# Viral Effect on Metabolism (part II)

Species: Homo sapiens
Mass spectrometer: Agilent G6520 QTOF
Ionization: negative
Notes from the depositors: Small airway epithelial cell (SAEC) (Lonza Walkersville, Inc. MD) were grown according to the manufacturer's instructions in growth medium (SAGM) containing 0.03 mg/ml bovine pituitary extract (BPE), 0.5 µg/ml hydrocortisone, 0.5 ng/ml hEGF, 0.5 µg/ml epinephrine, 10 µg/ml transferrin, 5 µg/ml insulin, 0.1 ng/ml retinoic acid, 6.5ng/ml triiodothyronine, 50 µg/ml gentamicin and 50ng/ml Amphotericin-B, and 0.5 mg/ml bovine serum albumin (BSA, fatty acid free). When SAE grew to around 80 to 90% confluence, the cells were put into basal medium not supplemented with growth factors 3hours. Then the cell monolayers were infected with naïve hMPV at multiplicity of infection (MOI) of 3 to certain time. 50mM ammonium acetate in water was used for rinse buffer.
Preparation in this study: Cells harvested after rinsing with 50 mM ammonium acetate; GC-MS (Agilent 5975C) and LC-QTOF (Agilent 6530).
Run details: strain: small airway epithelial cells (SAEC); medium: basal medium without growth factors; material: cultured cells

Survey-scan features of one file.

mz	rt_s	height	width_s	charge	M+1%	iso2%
117.000	1775	1.3e3	70	-	-	-
377.191	1775	1.1e3	24	-	-	-
334.146	1776	1.5e3	7	-	-	-
145.033	1776	1.1e3	22	-	-	-
255.026	1778	2.3e3	88	-	-	-
311.171	1778	1.3e3	26	-	-	-
327.014	1779	2.3e3	23	-	-	-
423.096	1781	1.2e3	50	-	-	-
369.102	1781	1.1e3	39	-	-	-
156.952	1782	1.5e3	9	-	-	-
237.093	1782	1.4e3	13	-	-	-
263.044	1783	2.4e3	6	-	-	-
191.020	1783	1.7e3	74	-	-	-
269.246	1783	1.2e3	48	-	-	-
383.120	1784	1.4e3	104	-	-	-
591.337	1784	1.4e3	100	-	-	-
391.237	1784	1.2e3	11	-	-	-
178.045	1784	1.1e3	33	-	-	-
156.948	1785	1.8e3	18	-	-	-
326.022	1785	1.1e3	36	-	-	-
234.925	1785	1.1e3	56	-	-	-
435.276	1786	1.4e3	37	-	-	-
277.051	1786	1.1e3	13	-	-	-
307.012	1787	2.1e3	92	-	-	-
194.984	1787	1.1e3	7	-	-	-
447.276	1788	1.9e3	10	-	-	-
235.043	1788	1.1e3	20	-	-	-
261.057	1789	1.7e3	41	-	-	-
366.053	1789	1.6e3	245	-	-	-
266.151	1790	1.1e3	197	-	-	-
287.101	1790	1.1e3	13	-	-	-
269.045	1791	1.2e3	40	-	-	-
134.974	1792	1.2e3	124	-	-	-
145.034	1792	1.2e3	34	-	-	-
449.286	1793	1.5e3	41	-	-	-
248.051	1794	1.5e3	22	-	-	-
609.358	1794	1.3e3	66	-	-	-
297.152	1796	1.2e3	42	-	-	-
287.045	1796	1.1e3	79	-	-	-
307.016	1797	1.8e3	8	-	-	-
248.055	1798	1.6e3	12	-	-	-
365.243	1798	1.4e3	23	-	-	-
254.023	1798	1.4e3	72	-	-	-
444.972	1799	2.1e3	313	-	-	-
969.001	1799	1.2e3	48	-	-	-
258.921	1800	1.9e3	86	-	-	-
391.236	1801	1.2e3	20	-	-	-
263.102	1802	1.3e3	33	-	-	-
377.192	1802	1.1e3	31	-	-	-
291.102	1804	2.0e3	61	-	-	-
394.975	1805	2.5e3	154	-	-	-
195.035	1807	1.4e3	9	-	-	-
307.013	1808	2.1e3	28	-	-	-
325.185	1809	1.4e3	30	-	-	-
237.090	1809	1.3e3	34	-	-	-
435.277	1809	1.1e3	7	-	-	-
194.985	1810	1.2e3	17	-	-	-
261.126	1811	1.4e3	60	-	-	-
327.016	1812	2.6e3	91	-	-	-
369.100	1812	1.2e3	25	-	-	-
254.075	1813	1.2e3	6	-	-	-
269.043	1816	1.3e3	30	-	-	-
344.998	1817	1.7e3	11	-	-	-
287.101	1817	1.5e3	54	-	-	-
253.217	1818	2.6e3	206	-	-	-
352.087	1819	1.4e3	37	-	-	-
361.190	1819	1.2e3	169	-	-	-
316.063	1819	1.1e3	29	-	-	-
397.136	1820	1.3e3	73	-	-	-
183.008	1820	1.1e3	44	-	-	-
311.169	1821	1.3e3	72	-	-	-
463.284	1825	1.1e3	10	-	-	-
310.902	1825	1.1e3	41	-	-	-
430.974	1826	1.9e3	214	-	-	-
463.291	1826	1.1e3	23	-	-	-
234.049	1827	1.6e3	159	-	-	-
156.953	1827	1.4e3	9	-	-	-
210.926	1827	1.1e3	12	-	-	-
418.250	1828	1.4e3	124	-	-	-
293.175	1828	1.4e3	10	-	-	-
369.101	1828	1.3e3	24	-	-	-
297.031	1828	1.2e3	17	-	-	-
365.254	1829	1.2e3	16	-	-	-
380.975	1830	2.3e3	390	-	-	-
195.038	1830	1.3e3	38	-	-	-
156.949	1831	1.6e3	37	-	-	-
435.277	1831	1.1e3	13	-	-	-
119.137	1831	1.1e3	31	-	-	-
344.996	1833	1.7e3	14	-	-	-
423.093	1834	1.1e3	8	-	-	-
337.235	1835	1.8e3	48	-	-	-
286.103	1837	2.3e3	11	-	-	-
269.247	1837	1.2e3	45	-	-	-
530.966	1837	1.1e3	100	-	-	-
237.091	1838	1.6e3	127	-	-	-
494.968	1839	1.6e3	205	-	-	-
326.018	1839	1.2e3	7	-	-	-
297.154	1839	1.1e3	17	-	-	-
230.990	1840	3.4e3	19	-	-	-
194.939	1840	2.0e3	30	-	-	-
417.263	1840	1.1e3	22	-	-	-
194.057	1842	1.5e3	97	-	-	-
191.021	1843	1.3e3	68	-	-	-
263.101	1844	1.6e3	25	-	-	-
344.990	1845	1.6e3	9	-	-	-
293.178	1845	1.5e3	164	-	-	-
388.815	1845	1.1e3	297	-	-	-
210.924	1846	1.4e3	63	-	-	-
250.032	1847	1.1e3	14	-	-	-
388.131	1849	1.1e3	15	-	-	-
196.996	1852	2.2e3	53	-	-	-
195.036	1852	1.4e3	8	-	-	-
307.013	1853	2.2e3	107	-	-	-
248.052	1855	1.8e3	36	-	-	-
459.312	1855	1.3e3	7	-	-	-
344.998	1856	1.6e3	17	-	-	-
269.041	1857	1.3e3	7	-	-	-
194.983	1857	1.1e3	17	-	-	-
334.143	1858	1.5e3	290	-	-	-
365.250	1858	1.3e3	27	-	-	-
116.999	1859	1.2e3	64	-	-	-
446.274	1859	1.1e3	10	-	-	-
530.964	1860	1.1e3	33	-	-	-
447.271	1861	1.9e3	25	-	-	-
269.045	1862	1.3e3	48	-	-	-
391.236	1862	1.1e3	16	-	-	-
352.089	1864	1.2e3	25	-	-	-
269.041	1864	1.1e3	8	-	-	-
448.263	1865	1.5e3	93	-	-	-
180.993	1866	2.7e3	264	-	-	-
183.008	1866	1.4e3	106	-	-	-
369.102	1866	1.2e3	90	-	-	-
291.101	1868	2.0e3	214	-	-	-
344.991	1868	1.7e3	20	-	-	-
269.245	1868	1.3e3	8	-	-	-
274.054	1870	3.2e3	250	-	-	-
145.033	1870	1.1e3	64	-	-	-
286.915	1871	1.4e3	7	-	-	-
794.949	1871	1.1e3	93	-	-	-
276.049	1872	1.3e3	38	-	-	-
258.920	1873	1.3e3	13	-	-	-
419.237	1873	1.3e3	9	-	-	-
365.255	1873	1.2e3	15	-	-	-
248.052	1874	1.8e3	18	-	-	-
194.985	1874	1.5e3	19	-	-	-
263.042	1875	2.8e3	84	-	-	-
195.038	1877	1.1e3	17	-	-	-
345.089	1878	2.1e3	111	-	-	-
372.111	1879	1.3e3	39	-	-	-
304.171	1879	1.2e3	45	-	-	-
287.097	1879	1.1e3	6	-	-	-
287.044	1880	1.1e3	38	-	-	-
286.049	1881	1.5e3	17	-	-	-
383.122	1882	1.3e3	12	-	-	-
463.289	1882	1.1e3	22	-	-	-
119.137	1885	1.1e3	7	-	-	-
255.027	1886	2.4e3	85	-	-	-
447.272	1886	1.8e3	230	-	-	-
344.991	1887	1.4e3	6	-	-	-
316.063	1890	1.6e3	144	-	-	-
156.949	1891	1.5e3	13	-	-	-
204.913	1891	1.1e3	156	-	-	-
233.156	1891	1.1e3	8	-	-	-
194.986	1892	1.3e3	31	-	-	-
418.251	1892	1.2e3	30	-	-	-
261.058	1893	1.9e3	98	-	-	-
336.901	1893	1.2e3	45	-	-	-
263.100	1895	1.4e3	18	-	-	-
372.108	1899	1.1e3	28	-	-	-
327.015	1901	2.2e3	45	-	-	-
248.055	1901	1.5e3	16	-	-	-
461.288	1901	1.3e3	58	-	-	-
383.120	1901	1.2e3	27	-	-	-
262.075	1902	1.9e3	100	-	-	-
475.298	1903	1.2e3	7	-	-	-
394.975	1904	2.0e3	105	-	-	-
196.993	1904	1.6e3	9	-	-	-
292.892	1906	1.4e3	15	-	-	-
254.023	1906	1.1e3	129	-	-	-
235.042	1907	1.2e3	28	-	-	-
390.251	1907	1.1e3	7	-	-	-
407.278	1908	1.6e3	156	-	-	-
286.912	1912	1.6e3	109	-	-	-
434.290	1912	1.5e3	17	-	-	-
365.258	1912	1.3e3	12	-	-	-
352.089	1912	1.2e3	5	-	-	-
311.171	1912	1.2e3	13	-	-	-
248.052	1913	1.8e3	14	-	-	-
334.146	1913	1.4e3	8	-	-	-
194.057	1913	1.3e3	95	-	-	-
269.043	1914	1.5e3	101	-	-	-
186.974	1915	1.3e3	59	-	-	-
156.954	1916	1.2e3	8	-	-	-
304.168	1916	1.1e3	19	-	-	-
344.990	1917	1.5e3	10	-	-	-
311.168	1917	1.3e3	75	-	-	-
423.096	1917	1.2e3	86	-	-	-
196.995	1918	1.6e3	23	-	-	-
258.921	1918	1.6e3	171	-	-	-
263.098	1918	1.3e3	8	-	-	-
